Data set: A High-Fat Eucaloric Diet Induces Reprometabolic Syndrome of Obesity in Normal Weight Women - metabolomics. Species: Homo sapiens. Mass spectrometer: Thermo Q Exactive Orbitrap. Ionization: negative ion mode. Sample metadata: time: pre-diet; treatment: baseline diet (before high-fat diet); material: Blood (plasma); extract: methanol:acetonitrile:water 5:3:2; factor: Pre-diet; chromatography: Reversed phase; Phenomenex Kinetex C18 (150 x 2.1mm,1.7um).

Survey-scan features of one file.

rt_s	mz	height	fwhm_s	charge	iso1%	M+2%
234	174.933	1.4e5	15	-	-	-
234	130.086	1.1e5	8	-	-	-
234	242.080	9.5e4	2	-	-	-
234	228.064	9.1e4	2	-	-	-
234	116.948	7.6e4	16	-	-	-
234	168.042	7.5e4	3	-	-	-
234	152.082	5.6e4	20	-	-	-
234	106.043	5.2e4	4	-	-	-
234	196.062	4.5e4	18	-	-	-
234	608.319	4.3e4	4	-	-	-
234	170.046	3.9e4	9	-	-	-
234	197.083	3.5e4	8	-	-	-
234	240.161	3.3e4	3	-	-	-
234	207.088	3.2e4	3	-	-	-
234	260.902	2.6e4	3	-	-	-
234	100.003	1.9e5	9	-	-	-
234	142.943	7.8e4	10	-	-	-
234	116.934	7.6e4	8	-	-	-
234	174.863	5.8e4	14	-	-	-
234	242.176	3.0e4	4	-	-	-
234	224.953	2.6e4	3	-	-	-
234	207.942	1.5e5	15	-	-	-
234	176.970	1.3e5	17	-	-	-
234	289.897	7.6e4	22	-	-	-
234	299.045	4.2e4	13	-	-	-
234	162.930	3.6e4	4	-	-	-
234	311.897	3.1e4	4	-	-	-
234	254.961	3.1e4	4	-	-	-
235	176.894	3.1e4	16	-	-	-
235	274.879	9.4e4	4	-	-	-
235	130.964	7.3e4	15	-	-	-
235	118.923	2.5e5	6	-	-	-
235	198.897	2.4e5	4	-	-	-
235	72.992	2.3e5	12	-	-	-
235	206.944	1.9e5	17	-	-	-
235	98.971	1.0e5	4	-	-	-
235	235.979	1.0e5	12	-	-	-
235	292.946	6.8e4	10	-	-	-
235	104.034	5.8e4	7	-	-	-
235	149.936	5.0e4	17	-	-	-
235	199.896	5.0e4	3	-	-	-
235	144.976	4.8e4	3	-	-	-
235	290.895	4.6e4	25	-	-	-
235	210.931	3.8e4	4	-	-	-
235	352.857	3.6e4	2	-	-	-
235	288.948	3.4e4	4	-	-	-
235	258.940	3.3e4	3	-	-	-
235	241.074	3.2e4	3	-	-	-
236	176.949	2.0e5	14	-	-	-
236	197.901	1.8e5	4	-	-	-
236	276.874	1.1e5	3	-	-	-
236	244.925	5.6e4	13	-	-	-
236	312.898	5.2e4	7	-	-	-
236	217.003	3.1e5	19	-	-	-
236	232.925	2.4e5	12	-	-	-
236	234.920	2.0e5	11	-	-	-
236	300.912	5.0e4	4	-	-	-
236	238.990	5.0e4	14	-	-	-
236	106.043	4.6e4	4	-	-	-
236	146.054	4.6e4	22	-	-	-
236	290.964	3.8e4	4	-	-	-
236	273.883	3.3e4	6	-	-	-
236	146.994	3.3e4	6	-	-	-
236	254.997	3.0e4	4	-	-	-
236	240.945	4.7e4	6	-	-	-
236	208.934	2.8e4	3	-	-	-
236	131.016	2.4e4	4	-	-	-
237	272.884	1.7e5	9	-	-	-
237	163.952	1.5e5	17	-	-	-
237	202.025	8.4e4	12	-	-	-
237	188.009	7.7e4	16	-	-	-
237	173.994	7.1e4	20	-	-	-
237	122.974	5.4e4	29	-	-	-
237	116.936	3.6e4	6	-	-	-
237	162.934	1.1e5	19	-	-	-
237	193.926	4.8e4	12	-	-	-
237	157.011	3.7e4	4	-	-	-
237	210.900	3.4e4	18	-	-	-
237	218.104	3.1e4	3	-	-	-
237	160.070	3.1e4	12	-	-	-
237	162.030	2.7e4	4	-	-	-
238	130.956	3.7e4	17	-	-	-
238	113.071	3.7e4	4	-	-	-
238	96.044	3.2e4	24	-	-	-
238	175.861	2.8e4	4	-	-	-
238	185.046	2.5e4	2	-	-	-
238	77.013	2.2e4	4	-	-	-
238	202.987	3.5e5	19	-	-	-
238	135.894	3.0e5	14	-	-	-
238	160.938	2.8e5	18	-	-	-
238	188.971	2.6e5	17	-	-	-
238	243.909	2.6e5	18	-	-	-
238	158.978	2.4e5	11	-	-	-
238	196.885	2.3e5	17	-	-	-
238	161.913	2.0e5	9	-	-	-
238	275.881	1.4e5	15	-	-	-
238	203.023	1.4e5	13	-	-	-
238	132.029	1.2e5	14	-	-	-
238	189.007	9.4e4	17	-	-	-
238	211.919	8.9e4	23	-	-	-
238	310.903	8.9e4	14	-	-	-
238	174.991	8.4e4	40	-	-	-
238	223.977	7.7e4	29	-	-	-
238	208.940	7.6e4	17	-	-	-
238	292.891	6.7e4	12	-	-	-
238	146.922	6.5e4	15	-	-	-
238	192.928	5.7e4	8	-	-	-
238	203.067	5.5e4	12	-	-	-
238	228.089	5.3e4	22	-	-	-
238	233.924	4.8e4	12	-	-	-
238	272.939	4.5e4	18	-	-	-
238	235.920	4.0e4	6	-	-	-
238	150.889	3.8e4	13	-	-	-
238	242.930	3.8e4	11	-	-	-
238	199.883	3.7e4	5	-	-	-
238	118.943	3.7e4	4	-	-	-
238	164.934	3.6e4	5	-	-	-
238	132.959	3.6e4	8	-	-	-
238	212.901	3.5e4	11	-	-	-
238	196.910	3.4e4	13	-	-	-
238	258.940	3.1e4	3	-	-	-
238	102.932	2.9e4	5	-	-	-
238	191.947	2.8e4	4	-	-	-
238	93.000	2.7e4	3	-	-	-
238	148.918	2.7e4	7	-	-	-
239	178.965	4.3e4	18	-	-	-
240	261.073	4.8e4	15	-	-	-
240	237.089	3.0e4	5	-	-	-
240	158.054	2.4e4	4	-	-	-
240	122.032	2.4e4	4	-	-	-
240	116.923	1.7e5	5	-	-	-
240	199.919	5.7e4	21	-	-	-
240	129.018	3.5e4	10	-	-	-
240	190.949	2.7e4	3	-	-	-
240	99.007	2.6e4	3	-	-	-
241	316.890	6.6e4	11	-	-	-
241	147.920	2.9e4	10	-	-	-
241	108.038	2.9e4	9	-	-	-
241	116.923	1.8e5	6	-	-	-
241	117.066	6.4e4	29	-	-	-
241	258.923	3.5e4	22	-	-	-
242	87.027	2.9e4	3	-	-	-
242	116.941	2.6e4	4	-	-	-
242	158.949	3.0e4	3	-	-	-
243	192.911	1.5e5	25	-	-	-
243	292.837	1.5e5	9	-	-	-
243	270.943	7.9e4	24	-	-	-
243	168.077	6.4e4	32	-	-	-
243	276.880	4.8e4	14	-	-	-
243	199.850	4.6e4	13	-	-	-
243	201.858	4.5e4	9	-	-	-
243	242.911	4.2e4	16	-	-	-
243	293.892	4.1e4	17	-	-	-
243	138.889	4.0e4	5	-	-	-
243	182.961	3.6e4	7	-	-	-
243	230.105	3.6e4	19	-	-	-
243	234.820	3.5e4	7	-	-	-
243	372.809	3.4e4	8	-	-	-
243	137.966	3.1e4	10	-	-	-
243	213.898	3.0e4	8	-	-	-
243	276.821	2.4e4	5	-	-	-
243	170.046	2.3e4	4	-	-	-
243	311.014	2.2e4	4	-	-	-
243	132.899	1.5e5	15	-	-	-
243	137.891	9.0e4	19	-	-	-
243	256.927	8.3e4	19	-	-	-
243	125.071	6.5e4	22	-	-	-
243	106.043	3.9e4	6	-	-	-
243	206.961	3.1e4	5	-	-	-
243	215.093	2.7e4	3	-	-	-
244	214.859	1.9e5	13	-	-	-
244	200.858	1.7e5	12	-	-	-
244	316.779	1.6e5	8	1	35	-
244	218.852	1.2e5	13	-	-	-
244	98.954	8.9e4	18	-	-	-
244	131.016	2.9e4	4	-	-	-
244	116.936	2.2e4	3	-	-	-
244	199.062	4.6e4	19	-	-	-
244	197.083	2.5e4	5	-	-	-
245	77.013	3.1e4	16	-	-	-
245	130.050	2.1e4	5	-	-	-
245	220.084	3.5e4	17	-	-	-
245	145.040	2.8e4	7	-	-	-
245	116.923	1.6e5	12	-	-	-
245	117.931	3.6e4	14	-	-	-
245	299.777	3.3e4	8	-	-	-
245	158.949	3.0e4	2	-	-	-
245	154.974	2.2e4	5	-	-	-
246	116.924	1.5e5	6	-	-	-
246	149.054	4.6e4	21	-	-	-
246	135.038	4.2e4	22	-	-	-
246	218.068	3.9e4	19	-	-	-
246	111.038	3.1e4	12	-	-	-
246	114.055	3.1e4	3	-	-	-
246	243.100	3.0e4	3	-	-	-
246	99.055	2.9e4	3	-	-	-
246	188.082	2.6e4	6	-	-	-
246	175.946	2.2e4	4	-	-	-
246	224.938	2.0e4	3	-	-	-
247	285.990	1.6e5	11	-	-	-
247	78.958	1.3e5	17	-	-	-
247	337.797	1.2e5	16	-	-	-
247	334.798	1.1e5	13	-	-	-
247	336.796	7.0e4	15	-	-	-
247	98.043	6.1e4	33	-	-	-
247	126.066	5.2e4	23	-	-	-
247	286.998	4.3e4	10	-	-	-
247	212.937	3.6e4	14	-	-	-
247	198.901	2.4e4	4	-	-	-
247	340.796	1.9e5	13	1	21	35
247	189.078	1.8e5	22	-	-	-
247	160.051	1.7e5	15	-	-	-
247	178.061	1.5e5	32	-	-	-
247	187.062	1.5e5	15	-	-	-
247	111.055	1.4e5	31	-	-	-
247	173.046	1.2e5	9	-	-	-
247	196.894	9.6e4	13	-	-	-
247	339.797	8.9e4	14	-	-	-
247	210.921	8.1e4	15	-	-	-
247	274.884	7.1e4	19	-	-	-
247	158.035	6.4e4	9	-	-	-
247	147.030	5.9e4	12	-	-	-
247	203.057	5.5e4	24	-	-	-
247	132.019	5.4e4	19	-	-	-
247	217.073	4.9e4	12	-	-	-
247	159.030	4.7e4	28	-	-	-
247	219.088	4.6e4	12	-	-	-
247	139.061	4.5e4	26	-	-	-
247	115.006	4.2e4	20	-	-	-
247	185.046	3.8e4	10	-	-	-
247	164.065	3.8e4	20	-	-	-
247	307.908	3.4e4	15	-	-	-
247	215.093	3.3e4	4	-	-	-
247	195.088	3.3e4	13	-	-	-
247	99.007	3.2e4	7	-	-	-
247	218.104	3.1e4	4	-	-	-
247	138.909	2.9e4	12	-	-	-
247	262.819	2.6e4	19	-	-	-
247	199.073	2.5e4	3	-	-	-
247	121.039	3.6e5	20	-	-	-
247	166.061	1.7e5	21	-	-	-
247	214.073	6.2e4	25	-	-	-
247	147.055	5.9e4	26	-	-	-
247	204.089	5.8e4	4	-	-	-
247	190.062	5.4e4	13	-	-	-
247	200.057	3.6e4	19	-	-	-
247	116.961	3.5e4	5	-	-	-
247	201.904	3.2e4	19	-	-	-
247	215.914	2.8e4	4	-	-	-
248	174.946	3.7e5	20	-	-	-
248	88.987	2.5e5	16	-	-	-
248	112.050	1.0e5	19	-	-	-
248	288.899	8.1e4	16	-	-	-
248	66.008	7.9e4	20	-	-	-
248	94.003	5.9e4	2	-	-	-
248	92.013	4.1e4	12	-	-	-
248	204.928	3.6e4	9	-	-	-
248	108.027	3.5e4	16	-	-	-
248	133.922	3.3e4	28	-	-	-
248	198.905	3.1e4	17	-	-	-
249	202.903	3.5e4	18	-	-	-
249	338.795	1.3e5	18	-	-	-
249	204.904	4.8e4	21	-	-	-
249	137.054	4.5e4	26	-	-	-
249	247.886	2.6e4	9	-	-	-
249	259.819	1.9e4	5	-	-	-
249	108.044	4.7e4	33	-	-	-
249	142.061	3.9e4	19	-	-	-
249	168.910	3.1e4	14	-	-	-
249	143.915	2.7e4	7	-	-	-
250	154.061	1.6e5	33	-	-	-
250	196.905	6.4e4	8	-	-	-
250	212.917	3.3e4	10	-	-	-
250	244.084	2.9e4	6	-	-	-
250	206.068	2.6e4	18	-	-	-
250	254.961	1.9e4	6	-	-	-
250	229.930	2.2e4	4	-	-	-
251	169.908	3.7e4	18	-	-	-
251	122.043	3.0e4	4	-	-	-
251	178.073	2.5e4	9	-	-	-
251	156.077	2.5e4	11	-	-	-
251	181.072	4.6e4	13	-	-	-
251	122.024	4.2e4	16	-	-	-
251	189.041	2.4e4	13	-	-	-
251	152.046	2.0e5	26	-	-	-
251	139.050	1.9e5	20	-	-	-
251	119.024	1.8e5	22	-	-	-
251	242.873	1.3e5	30	-	-	-
251	84.019	9.6e4	21	-	-	-
251	117.019	6.5e4	16	-	-	-
251	176.046	6.5e4	20	-	-	-
251	149.035	6.1e4	17	-	-	-
251	172.051	5.3e4	12	-	-	-
251	207.088	4.8e4	15	-	-	-
251	196.072	3.8e4	23	-	-	-
251	208.072	3.8e4	15	-	-	-
251	223.083	3.7e4	10	-	-	-
251	123.030	3.6e4	22	-	-	-
251	165.066	3.1e4	17	-	-	-
251	149.071	2.5e4	3	-	-	-
251	246.100	2.4e4	4	-	-	-
251	164.057	2.0e4	2	-	-	-
252	165.041	4.8e4	20	-	-	-
252	232.084	4.0e4	17	-	-	-
252	176.057	3.8e4	23	-	-	-
252	163.050	3.6e4	15	-	-	-
252	153.066	4.8e4	31	-	-	-
252	167.057	4.3e4	21	-	-	-
252	167.045	4.3e4	24	-	-	-
252	130.050	2.7e4	5	-	-	-
252	207.052	2.1e4	11	-	-	-
253	98.035	1.7e5	23	-	-	-
253	94.028	1.3e5	23	-	-	-
253	126.038	2.4e4	18	-	-	-
253	196.910	1.9e4	2	-	-	-
253	90.026	1.8e4	3	-	-	-
253	164.895	3.4e5	29	-	-	-
253	158.892	3.2e5	27	-	-	-
253	240.871	3.0e5	31	-	-	-
253	238.870	2.3e5	30	-	-	-
253	237.992	3.9e4	30	-	-	-
253	101.932	2.2e4	3	-	-	-
253	119.043	2.2e4	3	-	-	-
253	100.925	2.2e4	19	-	-	-
254	131.045	3.0e4	5	-	-	-
254	239.078	2.1e4	3	-	-	-
254	100.998	7.0e4	2	-	-	-
255	215.914	1.5e4	2	-	-	-
255	208.961	3.5e5	34	-	-	-
255	161.893	3.4e5	29	-	-	-
255	140.045	2.6e5	27	-	-	-
255	237.871	2.0e5	31	-	-	-
255	234.872	2.0e5	30	-	-	-
255	169.061	1.2e5	26	-	-	-
255	239.871	1.2e5	31	-	-	-
255	236.870	1.2e5	29	-	-	-
255	135.019	1.1e5	26	-	-	-
255	134.959	7.0e4	12	-	-	-
255	124.039	4.8e4	20	-	-	-
255	177.041	4.6e4	20	-	-	-
255	172.997	2.8e4	11	-	-	-
255	272.959	2.7e4	10	-	-	-
255	230.948	2.3e4	15	-	-	-
255	183.052	2.1e4	12	-	-	-
255	130.964	1.9e4	2	-	-	-
256	136.039	1.7e4	8	-	-	-
256	121.003	2.6e4	15	-	-	-
256	182.961	2.5e4	6	-	-	-
256	181.061	2.2e4	6	-	-	-
257	236.992	2.4e5	33	-	-	-
257	240.933	1.2e5	15	-	-	-
257	180.965	8.7e4	18	-	-	-
257	224.974	6.9e4	30	-	-	-
257	130.982	5.4e4	14	-	-	-
257	152.970	5.3e4	12	-	-	-
257	194.057	5.1e4	19	-	-	-
257	209.961	4.9e4	29	-	-	-
257	162.030	4.6e4	20	-	-	-
257	195.052	3.2e4	8	-	-	-
257	153.041	2.5e4	10	-	-	-
257	165.030	2.4e4	6	-	-	-
257	258.944	2.3e4	3	-	-	-
257	241.870	2.2e4	4	-	-	-
257	111.007	1.9e4	3	-	-	-
257	194.981	7.8e4	17	-	-	-
257	242.930	3.2e4	12	-	-	-
257	256.946	2.2e4	10	-	-	-
257	144.998	7.6e4	11	-	-	-
257	145.086	2.0e4	16	-	-	-
257	99.044	2.0e4	3	-	-	-
257	149.936	1.6e4	3	-	-	-
258	254.949	8.9e4	33	-	-	-
258	159.014	6.2e4	11	-	-	-
258	85.039	6.2e4	33	-	-	-
258	182.056	6.2e4	17	-	-	-
258	210.958	5.9e4	18	-	-	-
258	209.068	3.3e4	16	-	-	-
258	184.072	3.2e4	12	-	-	-
258	117.003	3.1e4	15	-	-	-
258	197.067	2.6e4	11	-	-	-
258	192.041	2.0e4	12	-	-	-
258	187.072	1.9e4	3	-	-	-
258	232.869	1.9e4	5	-	-	-
258	158.056	1.8e4	3	-	-	-
258	88.039	1.7e4	3	-	-	-
258	116.934	3.4e4	11	-	-	-
258	256.866	2.2e4	22	-	-	-
259	244.925	3.0e4	11	-	-	-
259	150.889	2.9e4	8	-	-	-
259	100.998	1.5e5	4	-	-	-
259	241.933	2.9e4	9	-	-	-
259	155.056	1.7e4	21	-	-	-
259	203.093	1.5e4	3	-	-	-
260	116.941	1.6e4	3	-	-	-
260	208.940	2.1e4	10	-	-	-
260	341.796	1.8e4	3	-	-	-
260	258.922	1.8e4	2	-	-	-
260	90.970	1.8e4	35	-	-	-
260	77.013	1.8e4	3	-	-	-
260	143.915	1.3e4	3	-	-	-
